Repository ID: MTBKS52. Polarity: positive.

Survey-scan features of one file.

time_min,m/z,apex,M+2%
17.46,677.681,2.2e1,-
17.46,605.396,1.1e1,-
17.47,616.575,4.0e1,-
17.47,617.573,3.7e1,-
17.47,560.511,3.3e1,-
17.47,666.668,3.2e1,-
17.47,573.508,2.5e1,-
17.47,341.266,2.1e1,-
17.47,226.948,1.9e1,-
17.47,480.441,1.8e1,-
17.47,726.645,1.5e1,-
17.47,668.577,1.2e1,-
17.48,536.516,4.2e1,-
17.48,548.522,3.8e1,-
17.48,652.664,3.8e1,-
17.48,698.216,3.4e1,-
17.48,777.554,2.3e1,-
17.48,599.519,2.0e1,-
17.48,410.341,1.7e1,-
17.48,380.336,1.5e1,-
17.48,336.305,1.1e1,-
17.48,136.029,1.0e1,-
17.48,730.581,8.9e0,-
17.49,624.636,5.0e1,-
17.49,686.438,4.8e1,-
17.49,574.519,3.8e1,-
17.49,702.692,2.6e1,-
17.50,753.407,5.4e1,-
17.50,548.509,5.1e1,-
17.50,766.505,5.0e1,-
17.50,590.560,4.8e1,-
17.50,273.162,2.7e1,-
17.50,520.480,2.7e1,-
17.50,523.485,2.6e1,-
17.50,529.410,2.6e1,-
17.50,559.505,2.4e1,-
17.50,776.555,1.5e1,-
17.50,149.024,9.1e0,-
17.50,604.567,5.2e1,-
17.50,526.532,4.2e1,-
